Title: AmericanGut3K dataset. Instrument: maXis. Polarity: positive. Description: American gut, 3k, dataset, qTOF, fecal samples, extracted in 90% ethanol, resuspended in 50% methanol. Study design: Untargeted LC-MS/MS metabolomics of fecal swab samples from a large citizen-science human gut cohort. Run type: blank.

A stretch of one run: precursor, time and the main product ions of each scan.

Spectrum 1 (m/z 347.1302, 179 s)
85.065 (74), 185.100 (75), 197.076 (65), 267.133 (69), 269.135 (75), 275.115 (125), 295.193 (66), 331.192 (75), 345.163 (67), 347.132 (999)

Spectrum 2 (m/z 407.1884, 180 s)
179.063 (53), 223.132 (91), 226.970 (57), 234.113 (68), 255.090 (65), 309.093 (56), 349.182 (228), 391.149 (85), 405.183 (77), 407.191 (999)

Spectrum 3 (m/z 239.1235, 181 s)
85.028 (109), 119.084 (102), 123.082 (80), 135.077 (93), 151.070 (121), 205.122 (105), 221.116 (101), 221.147 (138), 223.130 (91), 239.126 (999)

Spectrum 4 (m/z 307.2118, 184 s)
121.013 (201), 137.008 (370), 153.003 (253), 155.017 (134), 171.013 (349), 172.012 (67), 221.104 (58), 223.118 (180), 239.112 (172), 307.211 (999)

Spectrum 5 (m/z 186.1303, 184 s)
75.026 (95), 93.036 (46), 127.094 (184), 145.104 (130), 163.114 (999), 164.116 (191), 167.106 (77), 169.120 (49), 181.125 (333), 186.131 (200)

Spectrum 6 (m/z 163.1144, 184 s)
76.024 (88), 93.038 (145), 121.102 (156), 128.049 (156), 139.055 (80), 145.103 (192), 149.066 (93), 151.058 (82), 161.059 (77), 163.113 (999)

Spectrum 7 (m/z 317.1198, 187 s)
99.045 (68), 141.098 (117), 165.088 (93), 221.118 (64), 281.171 (67), 283.152 (119), 283.183 (83), 301.225 (74), 315.173 (115), 317.120 (999)

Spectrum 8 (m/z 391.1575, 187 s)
95.083 (36), 118.086 (40), 137.095 (39), 151.079 (40), 163.071 (36), 262.133 (39), 273.102 (37), 319.135 (199), 373.223 (40), 391.155 (999)

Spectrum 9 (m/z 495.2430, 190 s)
203.957 (63), 239.116 (77), 265.138 (62), 267.119 (145), 281.136 (167), 282.144 (67), 283.149 (67), 293.137 (69), 437.245 (149), 495.241 (999)

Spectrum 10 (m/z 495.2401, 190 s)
93.068 (57), 243.118 (55), 249.115 (61), 251.125 (111), 265.141 (106), 279.123 (89), 279.157 (63), 281.137 (55), 293.130 (57), 495.240 (999)

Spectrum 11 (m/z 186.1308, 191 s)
75.026 (74), 77.005 (73), 85.065 (36), 127.093 (120), 145.104 (188), 163.115 (999), 164.116 (91), 167.106 (43), 181.125 (258), 186.129 (132)

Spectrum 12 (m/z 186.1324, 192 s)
75.026 (59), 95.017 (53), 127.092 (160), 145.105 (257), 163.114 (999), 164.116 (98), 167.105 (59), 181.125 (413), 182.125 (56), 186.130 (184)

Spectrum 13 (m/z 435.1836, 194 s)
180.977 (39), 194.991 (52), 196.974 (54), 197.011 (59), 198.992 (45), 214.985 (42), 229.000 (64), 363.166 (109), 433.296 (197), 435.185 (999)

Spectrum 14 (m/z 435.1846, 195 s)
164.985 (77), 194.995 (84), 197.013 (57), 213.005 (87), 220.089 (57), 229.001 (77), 235.125 (56), 237.109 (105), 433.296 (314), 435.185 (999)

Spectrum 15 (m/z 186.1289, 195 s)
75.026 (81), 77.006 (42), 107.055 (39), 127.093 (117), 145.104 (184), 163.114 (999), 164.116 (81), 167.106 (86), 181.125 (274), 186.131 (229)

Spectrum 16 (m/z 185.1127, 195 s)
75.026 (102), 77.005 (47), 85.065 (75), 127.093 (191), 145.104 (319), 163.115 (999), 167.106 (118), 167.142 (43), 181.124 (328), 185.116 (494)

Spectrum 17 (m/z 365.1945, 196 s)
164.081 (50), 179.106 (53), 213.007 (59), 263.127 (57), 277.127 (58), 281.101 (68), 345.161 (52), 347.192 (118), 363.180 (252), 365.195 (999)

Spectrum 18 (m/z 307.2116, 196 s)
121.013 (137), 137.009 (245), 153.002 (199), 155.018 (116), 171.014 (373), 172.016 (56), 223.118 (237), 239.111 (138), 289.200 (55), 307.211 (999)

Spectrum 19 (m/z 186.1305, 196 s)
75.025 (94), 77.006 (79), 95.015 (73), 127.094 (163), 145.103 (190), 163.115 (999), 164.118 (112), 181.126 (323), 182.129 (50), 186.129 (215)

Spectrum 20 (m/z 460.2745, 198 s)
89.059 (343), 133.086 (324), 177.110 (186), 205.106 (210), 221.139 (105), 415.255 (294), 416.261 (104), 443.249 (999), 444.255 (219), 460.276 (752)

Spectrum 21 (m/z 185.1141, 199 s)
75.026 (93), 79.020 (47), 85.064 (52), 93.038 (50), 127.093 (148), 145.104 (237), 163.115 (999), 167.106 (104), 181.126 (355), 185.115 (887)

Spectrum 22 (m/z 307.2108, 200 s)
121.014 (245), 137.007 (377), 153.003 (301), 154.004 (75), 155.019 (170), 171.014 (623), 223.118 (337), 224.120 (67), 239.114 (144), 307.212 (999)

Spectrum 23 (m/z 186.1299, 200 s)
75.026 (85), 77.005 (54), 79.021 (45), 127.093 (205), 145.104 (239), 163.114 (999), 164.117 (134), 167.106 (70), 181.125 (373), 186.128 (176)

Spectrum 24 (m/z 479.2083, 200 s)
199.130 (61), 237.111 (72), 237.148 (51), 265.139 (111), 277.146 (66), 301.114 (52), 319.150 (48), 334.006 (60), 407.195 (68), 479.209 (999)

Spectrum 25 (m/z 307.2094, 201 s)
121.014 (223), 137.008 (392), 153.003 (256), 155.018 (235), 171.014 (562), 172.013 (73), 223.117 (401), 239.114 (181), 289.199 (93), 307.211 (999)

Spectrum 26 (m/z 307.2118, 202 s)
121.013 (314), 137.008 (316), 138.008 (74), 153.003 (314), 155.019 (172), 171.013 (473), 223.119 (261), 224.114 (69), 239.113 (165), 307.211 (999)

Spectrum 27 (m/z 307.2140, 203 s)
121.013 (226), 137.008 (347), 153.003 (384), 154.004 (64), 155.018 (182), 171.014 (624), 223.117 (197), 239.110 (148), 289.202 (102), 307.210 (999)

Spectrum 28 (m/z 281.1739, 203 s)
85.063 (245), 95.051 (316), 95.088 (208), 109.066 (210), 113.059 (291), 245.153 (356), 263.124 (208), 263.161 (229), 265.182 (214), 281.172 (999)

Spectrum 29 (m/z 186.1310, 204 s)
75.026 (112), 77.005 (77), 95.016 (68), 127.093 (207), 145.103 (202), 163.115 (999), 164.116 (122), 181.126 (418), 182.128 (45), 186.131 (230)

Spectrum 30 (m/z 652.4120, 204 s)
89.058 (277), 133.085 (454), 177.107 (160), 333.212 (74), 339.185 (76), 635.385 (709), 636.400 (177), 649.309 (116), 650.333 (72), 652.416 (999)

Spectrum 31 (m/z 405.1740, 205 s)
89.059 (104), 131.018 (56), 133.087 (70), 164.070 (55), 171.016 (53), 180.059 (46), 209.078 (61), 287.102 (46), 329.062 (52), 405.174 (999)

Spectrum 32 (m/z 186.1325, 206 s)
75.026 (72), 77.005 (73), 95.015 (91), 127.093 (132), 145.104 (210), 163.114 (999), 164.116 (99), 181.125 (377), 182.126 (66), 186.131 (140)

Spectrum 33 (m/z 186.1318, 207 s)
75.026 (108), 77.006 (67), 95.015 (62), 107.052 (41), 127.094 (143), 145.103 (190), 163.115 (999), 164.116 (129), 181.125 (378), 186.130 (226)

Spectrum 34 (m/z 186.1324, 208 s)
75.026 (77), 77.006 (66), 95.017 (50), 121.066 (47), 127.094 (162), 145.105 (175), 163.115 (999), 164.115 (101), 181.125 (340), 186.130 (189)

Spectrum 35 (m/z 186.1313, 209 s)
75.026 (106), 77.005 (102), 95.015 (62), 127.094 (117), 145.104 (237), 163.115 (999), 164.117 (97), 167.106 (52), 181.125 (324), 186.132 (127)

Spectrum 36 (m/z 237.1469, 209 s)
79.054 (92), 81.069 (67), 95.046 (89), 125.024 (60), 151.072 (56), 163.109 (72), 174.095 (61), 219.138 (57), 221.151 (59), 237.145 (999)

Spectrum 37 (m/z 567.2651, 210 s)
213.145 (46), 279.158 (43), 295.155 (62), 297.154 (41), 308.158 (41), 311.140 (51), 495.248 (48), 564.313 (43), 565.339 (55), 567.259 (999)

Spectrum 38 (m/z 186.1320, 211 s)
75.026 (116), 77.006 (76), 93.037 (54), 95.017 (96), 127.093 (209), 145.104 (241), 163.115 (999), 164.116 (58), 181.125 (300), 186.130 (245)

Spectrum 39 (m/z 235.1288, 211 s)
81.032 (87), 93.068 (77), 95.084 (89), 123.081 (79), 137.061 (80), 145.101 (111), 167.064 (93), 202.130 (83), 219.136 (127), 235.128 (999)

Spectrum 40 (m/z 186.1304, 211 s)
75.026 (80), 77.006 (68), 79.021 (47), 95.015 (65), 127.094 (193), 145.104 (236), 163.115 (999), 164.116 (105), 181.126 (394), 186.130 (232)

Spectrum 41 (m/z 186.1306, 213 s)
75.026 (145), 77.006 (87), 95.015 (71), 107.051 (55), 127.094 (197), 145.104 (256), 163.114 (999), 164.117 (69), 181.125 (350), 186.128 (136)

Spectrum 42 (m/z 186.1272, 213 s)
75.025 (87), 77.005 (50), 93.037 (50), 127.093 (146), 145.104 (290), 146.104 (44), 163.115 (999), 164.116 (150), 181.125 (316), 186.131 (223)

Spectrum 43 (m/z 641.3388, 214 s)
323.148 (48), 339.140 (48), 339.169 (37), 351.216 (35), 355.177 (41), 383.170 (35), 595.337 (34), 639.285 (50), 639.348 (36), 641.335 (999)

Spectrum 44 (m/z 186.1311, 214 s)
75.026 (61), 93.036 (53), 107.052 (30), 127.093 (145), 145.104 (202), 146.106 (32), 163.115 (999), 164.116 (98), 181.126 (390), 186.130 (234)

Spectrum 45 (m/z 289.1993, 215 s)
121.013 (348), 137.008 (590), 153.003 (500), 155.019 (418), 171.014 (999), 172.013 (105), 223.118 (721), 224.120 (133), 239.113 (485), 240.115 (74)

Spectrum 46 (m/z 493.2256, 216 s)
87.042 (93), 89.059 (127), 133.087 (254), 144.082 (105), 221.132 (99), 265.141 (82), 265.176 (116), 281.179 (83), 491.249 (87), 493.226 (999)

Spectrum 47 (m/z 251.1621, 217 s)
95.088 (132), 104.106 (82), 111.080 (123), 113.062 (78), 115.057 (86), 137.097 (84), 179.105 (89), 197.116 (86), 215.149 (117), 251.162 (999)

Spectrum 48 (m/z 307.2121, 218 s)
121.013 (205), 137.008 (258), 153.003 (202), 155.018 (82), 171.013 (422), 172.013 (47), 223.117 (304), 239.112 (162), 289.200 (67), 307.211 (999)

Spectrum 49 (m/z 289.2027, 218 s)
121.014 (311), 137.009 (474), 139.024 (101), 153.003 (481), 155.019 (282), 171.014 (999), 172.015 (101), 223.118 (699), 224.118 (105), 239.111 (321)

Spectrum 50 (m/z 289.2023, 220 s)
121.013 (411), 137.008 (521), 153.003 (574), 154.005 (82), 155.018 (383), 171.014 (999), 172.015 (153), 223.117 (857), 224.118 (184), 239.111 (421)

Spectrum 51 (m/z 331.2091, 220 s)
121.014 (197), 137.009 (497), 153.003 (374), 155.019 (162), 171.014 (715), 223.117 (331), 239.113 (217), 307.213 (904), 308.215 (258), 331.209 (999)

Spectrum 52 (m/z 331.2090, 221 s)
121.014 (109), 137.007 (90), 153.001 (89), 171.013 (196), 223.118 (219), 239.114 (115), 307.212 (606), 308.214 (167), 329.194 (135), 331.210 (999)

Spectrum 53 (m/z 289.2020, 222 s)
121.013 (437), 137.008 (485), 139.025 (86), 153.003 (482), 155.019 (341), 171.014 (999), 172.012 (109), 223.117 (570), 224.119 (90), 239.114 (281)

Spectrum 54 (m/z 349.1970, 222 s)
167.079 (26), 171.020 (33), 185.098 (30), 191.103 (29), 265.153 (28), 283.096 (31), 307.211 (68), 333.203 (33), 347.185 (201), 349.198 (999)

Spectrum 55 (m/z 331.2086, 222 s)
121.013 (102), 137.008 (146), 153.003 (81), 171.014 (235), 223.117 (151), 239.113 (133), 307.211 (523), 308.216 (140), 329.195 (118), 331.209 (999)

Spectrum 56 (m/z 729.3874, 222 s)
250.088 (11), 357.241 (12), 405.165 (14), 411.221 (17), 413.243 (15), 415.195 (11), 725.428 (16), 726.443 (13), 727.444 (15), 729.387 (999)

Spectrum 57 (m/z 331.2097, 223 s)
137.008 (187), 153.004 (232), 155.020 (154), 171.014 (402), 223.117 (171), 239.114 (134), 307.211 (517), 308.212 (161), 329.194 (397), 331.209 (999)

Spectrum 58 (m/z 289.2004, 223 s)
121.013 (429), 137.008 (539), 153.003 (531), 155.019 (444), 171.014 (999), 172.015 (149), 223.118 (699), 224.119 (159), 239.113 (393), 240.114 (103)

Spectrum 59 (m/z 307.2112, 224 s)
121.012 (140), 137.009 (153), 153.004 (163), 155.019 (70), 171.014 (249), 223.118 (261), 239.114 (129), 289.202 (43), 305.169 (40), 307.211 (999)

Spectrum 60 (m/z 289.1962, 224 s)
121.013 (419), 137.008 (629), 153.003 (500), 155.019 (391), 171.014 (999), 172.015 (115), 205.106 (74), 223.118 (675), 224.119 (115), 239.111 (406)

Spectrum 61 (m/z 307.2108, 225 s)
121.013 (146), 137.008 (180), 153.003 (166), 155.019 (112), 171.014 (346), 223.118 (262), 239.112 (136), 289.200 (55), 291.194 (55), 307.212 (999)

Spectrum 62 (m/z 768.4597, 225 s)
89.061 (111), 133.086 (125), 177.113 (97), 178.125 (77), 261.013 (67), 511.252 (62), 751.425 (79), 752.429 (77), 766.431 (60), 768.460 (999)

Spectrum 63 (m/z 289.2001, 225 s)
121.013 (463), 137.009 (485), 138.008 (79), 153.003 (378), 155.018 (353), 171.014 (999), 172.015 (142), 223.118 (484), 224.119 (153), 239.113 (315)

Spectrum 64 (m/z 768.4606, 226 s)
89.058 (208), 120.079 (84), 133.085 (135), 177.113 (67), 367.222 (88), 381.188 (81), 393.210 (73), 425.197 (74), 427.210 (105), 768.459 (999)

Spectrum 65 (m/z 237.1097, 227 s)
79.055 (72), 121.097 (67), 132.962 (64), 149.098 (74), 171.013 (65), 201.129 (135), 219.142 (86), 221.154 (76), 227.106 (85), 237.110 (999)

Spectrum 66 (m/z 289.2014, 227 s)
121.014 (340), 137.008 (575), 138.007 (75), 153.003 (558), 155.019 (336), 171.014 (999), 172.013 (121), 223.118 (545), 224.118 (89), 239.112 (253)

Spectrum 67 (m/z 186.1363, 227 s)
75.026 (89), 79.022 (49), 93.037 (41), 127.093 (211), 128.097 (41), 145.104 (241), 163.115 (999), 164.116 (102), 181.125 (354), 182.128 (41)

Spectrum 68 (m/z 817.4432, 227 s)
231.139 (11), 411.218 (17), 426.217 (16), 428.140 (12), 722.577 (12), 771.438 (17), 813.499 (45), 814.490 (55), 815.477 (20), 817.441 (999)

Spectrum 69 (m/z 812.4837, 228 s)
87.045 (148), 89.058 (214), 117.901 (108), 133.084 (250), 249.164 (129), 363.171 (95), 409.198 (102), 712.610 (102), 805.444 (112), 812.485 (999)

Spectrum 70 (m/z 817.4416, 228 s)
325.173 (21), 387.180 (15), 425.194 (33), 529.571 (17), 546.105 (22), 567.585 (17), 799.907 (18), 813.496 (37), 814.490 (18), 817.443 (999)

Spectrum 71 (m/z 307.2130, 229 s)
121.013 (132), 137.008 (141), 153.003 (127), 155.019 (74), 171.014 (255), 223.117 (263), 224.119 (68), 239.113 (135), 289.200 (70), 307.211 (999)

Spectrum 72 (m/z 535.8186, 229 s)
89.059 (999), 133.086 (844), 144.075 (273), 177.110 (285), 199.122 (335), 221.137 (338), 525.322 (413), 527.302 (720), 527.813 (363), 535.822 (394)

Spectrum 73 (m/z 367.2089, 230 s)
181.086 (120), 228.999 (153), 277.141 (116), 281.177 (103), 307.185 (110), 347.178 (95), 349.183 (147), 351.197 (146), 365.192 (999), 367.208 (998)

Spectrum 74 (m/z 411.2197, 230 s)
85.063 (24), 97.064 (30), 139.069 (23), 143.068 (29), 288.150 (23), 368.194 (25), 393.217 (46), 409.072 (33), 409.201 (355), 411.216 (999)

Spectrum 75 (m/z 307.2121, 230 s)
121.013 (208), 137.008 (232), 153.003 (219), 155.019 (154), 171.014 (374), 223.117 (292), 239.113 (136), 289.202 (58), 305.174 (57), 307.211 (999)

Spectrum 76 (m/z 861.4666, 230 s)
459.213 (13), 538.296 (13), 756.917 (14), 815.466 (23), 836.800 (13), 838.840 (13), 857.511 (44), 858.536 (20), 859.520 (22), 861.466 (999)

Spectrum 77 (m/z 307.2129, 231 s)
121.013 (186), 137.008 (219), 153.003 (191), 155.018 (113), 171.014 (309), 223.117 (255), 239.113 (141), 289.198 (64), 305.173 (62), 307.212 (999)

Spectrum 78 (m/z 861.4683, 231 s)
89.059 (21), 213.150 (18), 256.810 (19), 425.210 (21), 477.216 (18), 729.351 (20), 821.259 (19), 858.409 (19), 858.517 (43), 861.468 (999)

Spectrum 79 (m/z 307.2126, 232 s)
121.013 (148), 137.008 (192), 153.003 (168), 155.019 (123), 171.013 (342), 223.118 (291), 239.113 (189), 289.200 (50), 305.172 (64), 307.211 (999)

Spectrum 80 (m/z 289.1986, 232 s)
121.014 (307), 137.008 (521), 153.003 (461), 155.019 (294), 171.013 (999), 172.015 (132), 223.117 (746), 224.120 (159), 239.113 (406), 240.113 (86)

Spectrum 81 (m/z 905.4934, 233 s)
89.047 (21), 133.092 (19), 177.118 (36), 201.119 (18), 471.225 (19), 577.765 (22), 901.547 (48), 902.543 (24), 903.503 (27), 905.492 (999)

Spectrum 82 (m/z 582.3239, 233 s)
89.058 (101), 133.084 (69), 155.098 (44), 166.096 (55), 213.143 (50), 254.142 (60), 571.821 (44), 579.850 (115), 580.346 (64), 582.324 (999)

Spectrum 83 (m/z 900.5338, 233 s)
133.085 (240), 175.109 (133), 177.113 (163), 205.104 (110), 271.168 (96), 579.861 (93), 885.519 (93), 892.524 (93), 897.440 (154), 900.536 (999)

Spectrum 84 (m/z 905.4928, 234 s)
115.057 (23), 609.361 (21), 622.289 (22), 722.908 (26), 731.133 (22), 901.542 (67), 902.550 (43), 903.498 (42), 903.968 (23), 905.496 (999)

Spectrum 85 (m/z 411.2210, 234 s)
124.085 (23), 215.003 (27), 237.074 (28), 251.127 (29), 295.157 (27), 391.186 (35), 393.206 (56), 395.224 (45), 409.201 (472), 411.218 (999)

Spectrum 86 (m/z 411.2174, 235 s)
133.069 (34), 155.069 (22), 214.994 (23), 268.125 (25), 353.164 (25), 393.211 (71), 394.217 (27), 395.230 (41), 409.204 (490), 411.216 (999)

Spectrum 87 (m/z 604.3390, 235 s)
89.060 (198), 133.085 (146), 155.103 (40), 177.112 (107), 213.142 (64), 221.136 (35), 593.849 (55), 601.861 (101), 602.361 (80), 604.337 (999)

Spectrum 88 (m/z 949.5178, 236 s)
89.057 (24), 135.074 (22), 603.048 (20), 739.567 (25), 770.428 (20), 810.332 (22), 926.683 (21), 945.559 (34), 947.071 (20), 949.520 (999)

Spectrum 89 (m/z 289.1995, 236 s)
121.013 (382), 137.008 (587), 153.003 (540), 155.019 (383), 171.014 (999), 172.015 (148), 223.118 (620), 224.120 (146), 239.112 (390), 240.114 (91)

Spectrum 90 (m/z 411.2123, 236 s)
89.059 (26), 125.014 (21), 237.149 (25), 241.075 (22), 393.204 (60), 394.212 (27), 395.169 (22), 409.149 (40), 409.202 (480), 411.217 (999)

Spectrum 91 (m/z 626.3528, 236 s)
89.059 (49), 133.083 (57), 243.940 (63), 245.936 (65), 622.027 (63), 623.032 (999), 623.873 (57), 624.036 (234), 624.373 (63), 626.350 (569)

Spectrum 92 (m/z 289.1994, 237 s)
121.013 (373), 137.008 (552), 153.003 (438), 155.018 (313), 171.013 (999), 172.015 (79), 223.117 (596), 224.120 (111), 239.112 (359), 240.113 (67)

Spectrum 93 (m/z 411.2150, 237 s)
81.069 (26), 93.067 (21), 133.088 (32), 215.103 (23), 265.180 (22), 283.082 (23), 285.092 (24), 393.209 (82), 409.201 (538), 411.215 (999)

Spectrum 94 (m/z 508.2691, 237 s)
89.058 (124), 133.085 (122), 155.099 (74), 202.099 (61), 235.133 (90), 251.158 (70), 279.161 (119), 281.142 (107), 281.177 (70), 508.270 (999)

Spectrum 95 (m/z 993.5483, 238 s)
139.071 (29), 281.162 (29), 584.209 (42), 607.404 (31), 714.921 (34), 902.500 (30), 989.526 (30), 989.595 (53), 990.591 (74), 993.546 (999)

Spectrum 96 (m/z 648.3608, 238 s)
89.060 (99), 177.111 (85), 323.186 (36), 349.185 (36), 637.374 (76), 637.879 (99), 645.343 (37), 645.890 (107), 646.395 (92), 648.362 (999)

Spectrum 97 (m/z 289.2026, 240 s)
121.013 (330), 137.008 (476), 153.003 (464), 155.019 (335), 171.014 (999), 172.013 (143), 223.118 (647), 224.120 (112), 239.113 (357), 240.114 (69)

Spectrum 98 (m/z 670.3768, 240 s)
89.060 (67), 177.110 (43), 221.139 (51), 365.193 (38), 383.198 (42), 657.367 (38), 659.389 (102), 667.897 (118), 668.399 (93), 670.374 (999)

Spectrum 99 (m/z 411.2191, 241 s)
101.060 (23), 233.128 (23), 265.077 (22), 283.087 (25), 391.195 (41), 393.205 (27), 394.211 (21), 409.153 (37), 409.202 (587), 411.216 (999)

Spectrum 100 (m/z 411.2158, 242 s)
163.075 (18), 281.139 (26), 291.107 (17), 307.158 (17), 351.135 (17), 391.192 (55), 393.207 (65), 395.205 (18), 409.202 (524), 411.218 (999)

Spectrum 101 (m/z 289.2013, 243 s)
121.013 (351), 137.008 (525), 153.003 (412), 155.019 (359), 171.014 (999), 172.014 (127), 223.118 (727), 224.119 (136), 239.112 (384), 240.115 (83)

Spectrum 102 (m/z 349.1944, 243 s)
119.085 (21), 121.014 (34), 185.095 (21), 224.122 (22), 307.211 (37), 308.216 (25), 315.198 (22), 331.191 (31), 347.183 (352), 349.198 (999)

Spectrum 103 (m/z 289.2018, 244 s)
121.013 (330), 137.008 (458), 153.004 (498), 155.019 (358), 171.013 (999), 172.013 (125), 205.107 (86), 223.118 (673), 224.118 (107), 239.112 (377)

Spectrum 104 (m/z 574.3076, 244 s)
89.060 (220), 133.086 (110), 177.113 (50), 249.137 (47), 571.829 (51), 571.996 (65), 572.028 (58), 572.324 (117), 572.660 (54), 574.308 (999)

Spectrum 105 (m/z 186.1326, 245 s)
75.026 (124), 93.036 (65), 107.053 (54), 127.093 (224), 145.104 (221), 163.115 (999), 164.117 (95), 181.125 (341), 182.126 (53), 186.130 (192)

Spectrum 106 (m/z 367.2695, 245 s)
117.090 (448), 279.123 (130), 279.157 (386), 281.107 (132), 293.140 (164), 333.188 (205), 347.177 (206), 351.198 (743), 352.201 (161), 365.194 (999)

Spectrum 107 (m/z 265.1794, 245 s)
95.049 (135), 119.085 (108), 131.085 (107), 133.101 (103), 137.057 (191), 151.075 (168), 247.167 (107), 249.151 (156), 249.184 (188), 265.176 (999)

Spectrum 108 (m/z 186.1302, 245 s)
75.026 (79), 93.037 (54), 107.051 (35), 127.094 (179), 145.104 (242), 163.114 (999), 164.117 (97), 181.125 (351), 182.127 (47), 186.130 (212)

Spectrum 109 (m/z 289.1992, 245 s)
121.013 (359), 137.009 (541), 153.003 (480), 155.019 (442), 171.014 (999), 172.013 (126), 223.118 (711), 224.119 (166), 239.113 (460), 240.114 (80)

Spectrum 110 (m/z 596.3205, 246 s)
89.059 (166), 102.067 (90), 133.087 (249), 177.113 (103), 221.139 (115), 243.155 (71), 307.142 (95), 339.166 (69), 593.849 (102), 596.323 (999)

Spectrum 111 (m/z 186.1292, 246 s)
75.026 (76), 79.021 (36), 93.036 (37), 107.052 (31), 127.093 (165), 145.104 (249), 163.115 (999), 164.117 (98), 181.125 (342), 186.131 (203)

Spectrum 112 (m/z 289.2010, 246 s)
121.013 (358), 137.009 (549), 139.023 (69), 153.003 (511), 155.018 (364), 171.014 (999), 172.014 (159), 223.118 (653), 224.121 (149), 239.112 (326)

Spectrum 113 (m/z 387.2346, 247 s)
95.086 (39), 99.079 (39), 109.104 (47), 283.100 (39), 351.204 (82), 353.215 (49), 369.221 (45), 371.223 (40), 385.198 (69), 387.234 (999)

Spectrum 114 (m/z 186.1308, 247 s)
75.026 (65), 79.022 (31), 93.037 (40), 127.094 (168), 145.104 (228), 163.115 (999), 164.117 (102), 181.125 (349), 182.124 (37), 186.131 (227)

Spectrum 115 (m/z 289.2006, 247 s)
121.013 (363), 137.008 (552), 153.003 (505), 155.019 (342), 171.014 (999), 172.013 (104), 205.107 (76), 223.117 (557), 224.121 (97), 239.113 (294)

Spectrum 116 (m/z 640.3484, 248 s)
89.059 (60), 177.115 (48), 325.200 (60), 339.184 (41), 365.192 (42), 629.370 (39), 637.378 (39), 637.882 (202), 638.374 (120), 640.348 (999)

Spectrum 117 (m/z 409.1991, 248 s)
149.100 (33), 177.126 (38), 257.152 (34), 265.076 (58), 325.143 (36), 354.212 (33), 391.185 (33), 393.206 (54), 407.199 (51), 409.201 (999)

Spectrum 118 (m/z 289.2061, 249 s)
118.998 (80), 121.013 (411), 137.008 (644), 153.003 (577), 155.018 (388), 171.014 (999), 172.015 (93), 223.118 (599), 224.118 (131), 239.113 (281)
